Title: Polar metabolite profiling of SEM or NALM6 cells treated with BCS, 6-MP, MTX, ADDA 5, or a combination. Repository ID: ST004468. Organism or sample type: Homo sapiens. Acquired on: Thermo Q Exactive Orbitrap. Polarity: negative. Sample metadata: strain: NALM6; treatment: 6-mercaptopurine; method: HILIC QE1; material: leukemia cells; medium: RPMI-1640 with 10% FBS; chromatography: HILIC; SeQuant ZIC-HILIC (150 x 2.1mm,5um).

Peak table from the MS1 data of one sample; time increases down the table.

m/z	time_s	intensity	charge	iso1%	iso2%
228.979	243	4.3e6	-	-	-
112.987	243	4.2e6	-	-	-
228.997	243	3.7e6	-	-	-
260.969	243	3.6e6	-	-	-
225.997	243	3.0e6	-	-	-
234.985	243	2.9e6	-	-	-
236.969	243	2.8e6	-	-	-
229.016	243	2.2e6	-	-	-
226.010	243	2.1e6	-	-	-
335.017	243	2.0e6	-	-	-
243.985	243	1.6e6	-	-	-
228.008	243	1.5e6	-	-	-
364.992	243	1.5e6	-	-	-
259.963	243	1.3e6	-	-	-
246.970	243	1.1e6	-	-	-
261.975	244	3.8e6	-	-	-
256.975	244	1.9e6	-	-	-
235.978	244	1.8e6	-	-	-
259.971	244	1.4e6	-	-	-
263.972	244	1.1e6	-	-	-
310.978	244	1.1e6	-	-	-
237.977	244	8.4e5	-	-	-
147.030	245	1.3e6	-	-	-
625.950	246	7.9e6	-	-	-
410.961	246	6.9e6	-	-	-
322.981	246	6.7e6	-	-	-
257.956	246	1.5e6	-	-	-
73.017	246	6.5e6	-	-	-
258.000	246	4.8e6	-	-	-
277.990	246	2.3e6	-	-	-
123.009	248	1.9e6	-	-	-
91.728	248	1.8e6	-	-	-
262.984	248	1.5e6	-	-	-
278.984	249	2.0e6	-	-	-
410.961	251	4.6e6	-	-	-
625.950	254	5.0e6	-	-	-
382.965	254	2.7e6	-	-	-
135.030	254	1.1e6	-	-	-
153.031	254	1.0e6	-	-	-
348.973	254	9.9e5	-	-	-
229.977	254	8.2e5	-	-	-
118.027	258	4.4e6	-	-	-
128.035	258	2.0e6	-	-	-
115.004	258	1.8e6	-	-	-
103.004	258	1.2e6	-	-	-
75.009	258	1.1e6	-	-	-
127.004	258	1.0e6	-	-	-
166.015	258	8.4e5	-	-	-
137.036	258	7.3e5	-	-	-
135.057	258	6.9e5	-	-	-
110.025	258	6.4e5	-	-	-
121.030	258	5.7e5	-	-	-
229.959	259	2.4e6	-	-	-
183.013	259	8.8e5	-	-	-
99.009	259	7.1e5	-	-	-
307.004	260	2.2e6	-	-	-
395.995	260	1.6e6	-	-	-
235.978	260	9.1e5	-	-	-
302.015	260	6.8e5	-	-	-
147.030	261	1.7e6	-	-	-
137.105	261	1.3e6	-	-	-
117.019	261	1.3e6	-	-	-
169.008	261	5.4e5	-	-	-
245.972	262	7.0e6	-	-	-
259.970	262	2.1e6	-	-	-
214.986	262	2.0e6	-	-	-
220.974	262	1.1e6	-	-	-
107.991	264	8.1e6	-	-	-
106.996	264	6.2e6	-	-	-
135.986	264	6.1e6	-	-	-
201.992	264	5.3e6	-	-	-
124.994	264	4.7e6	-	-	-
228.979	264	4.7e6	-	-	-
171.015	264	4.4e6	-	-	-
185.969	264	3.7e6	-	-	-
98.743	264	2.9e6	-	-	-
138.002	264	2.7e6	-	-	-
198.002	264	2.3e6	-	-	-
208.974	264	1.9e6	-	-	-
244.007	264	1.4e6	-	-	-
126.986	264	1.3e6	-	-	-
120.999	264	1.2e6	-	-	-
305.979	264	7.3e5	-	-	-
73.017	266	6.2e6	-	-	-
181.992	266	5.4e6	-	-	-
625.950	266	3.9e6	-	-	-
641.945	266	3.5e6	1	34	-
206.990	266	2.3e6	-	-	-
91.728	266	2.2e6	-	-	-
207.983	266	2.0e6	-	-	-
257.956	266	1.6e6	-	-	-
394.916	266	1.5e6	-	-	-
233.977	266	1.3e6	-	-	-
274.001	266	1.0e6	-	-	-
170.995	267	5.8e6	-	-	-
201.002	267	4.7e6	-	-	-
261.975	267	3.4e6	-	-	-
228.008	267	1.5e6	-	-	-
199.991	267	1.2e6	-	-	-
319.969	267	1.1e6	-	-	-
130.088	269	3.1e6	-	-	-
128.036	269	2.1e6	-	-	-
395.995	270	7.9e5	-	-	-
349.981	270	1.9e6	-	-	-
229.977	270	1.8e6	-	-	-
348.973	270	1.4e6	-	-	-
122.025	270	1.3e6	-	-	-
228.979	272	3.8e6	-	-	-
228.997	272	2.1e6	-	-	-
225.997	272	2.0e6	-	-	-
220.974	272	1.2e6	-	-	-
241.974	272	9.4e5	-	-	-
261.663	273	1.6e6	-	-	-
277.996	275	4.7e6	-	-	-
364.991	275	4.3e6	-	-	-
307.003	275	3.2e6	-	-	-
229.977	275	1.9e6	-	-	-
244.974	277	8.3e6	-	-	-
172.023	277	8.0e6	-	-	-
106.996	277	7.4e6	-	-	-
204.979	277	6.9e6	-	-	-
151.981	277	6.0e6	-	-	-
201.002	277	4.8e6	-	-	-
112.987	277	4.7e6	-	-	-
154.985	277	3.9e6	-	-	-
155.976	277	3.2e6	-	-	-
228.997	277	3.0e6	-	-	-
234.970	277	2.9e6	-	-	-
208.974	277	2.2e6	-	-	-
108.022	277	1.4e6	-	-	-
241.974	277	9.9e5	-	-	-
242.005	277	8.8e5	-	-	-
237.977	277	6.9e5	-	-	-
286.972	277	5.7e5	-	-	-
230.982	278	6.2e6	-	-	-
305.971	278	3.3e6	-	-	-
236.969	278	2.0e6	-	-	-
226.010	278	1.5e6	-	-	-
263.972	278	7.8e5	-	-	-
203.995	278	5.9e6	-	-	-
201.992	278	5.7e6	-	-	-
181.992	278	5.2e6	-	-	-
228.979	278	4.8e6	-	-	-
135.986	278	4.4e6	-	-	-
189.992	278	4.4e6	-	-	-
215.995	278	4.3e6	-	-	-
426.938	278	4.1e6	-	-	-
175.010	278	4.0e6	-	-	-
162.002	278	3.8e6	-	-	-
277.944	278	3.7e6	-	-	-
98.743	278	3.4e6	-	-	-
154.963	278	3.1e6	-	-	-
322.981	278	2.7e6	1	10	-
262.989	278	2.7e6	-	-	-
426.956	278	2.5e6	-	-	-
164.989	278	2.5e6	-	-	-
120.999	278	2.1e6	-	-	-
310.977	278	2.0e6	-	-	-
88.107	278	2.0e6	-	-	-
395.176	278	2.0e6	-	-	-
164.018	278	1.9e6	-	-	-
335.017	278	1.9e6	-	-	-
235.978	278	1.8e6	-	-	-
394.751	278	1.8e6	-	-	-
396.934	278	1.5e6	-	-	-
305.979	278	1.4e6	-	-	-
302.015	278	1.0e6	-	-	-
170.980	278	9.5e5	-	-	-
244.008	278	9.2e5	-	-	-
220.974	280	1.2e6	-	-	-
171.988	282	5.1e6	-	-	-
366.971	282	2.0e6	-	-	-
349.981	282	1.9e6	-	-	-
348.973	282	1.4e6	-	-	-
230.004	282	5.7e5	-	-	-
593.961	283	6.6e6	-	-	-
426.956	283	6.6e6	-	-	-
492.933	283	5.7e6	-	-	-
364.992	283	5.2e6	1	19	-
398.956	283	4.3e6	1	23	-
321.986	283	3.2e6	-	-	-
154.004	283	2.5e6	-	-	-
365.975	283	2.4e6	-	-	-
380.987	283	1.8e6	-	-	-
243.991	283	1.5e6	-	-	-
153.007	283	1.2e6	-	-	-
229.016	283	1.1e6	-	-	-
474.923	283	1.1e6	-	-	-
246.970	283	1.1e6	-	-	-
319.969	284	9.3e5	-	-	-
198.986	286	1.1e6	-	-	-
73.017	288	6.8e6	-	-	-
88.004	288	1.0e6	-	-	-
276.988	289	6.2e6	-	-	-
260.992	289	5.5e6	-	-	-
410.960	289	5.1e6	-	-	-
229.977	289	2.0e6	-	-	-
426.956	289	1.9e6	1	13	-
426.938	289	1.3e6	-	-	-
436.046	289	2.0e6	-	-	-
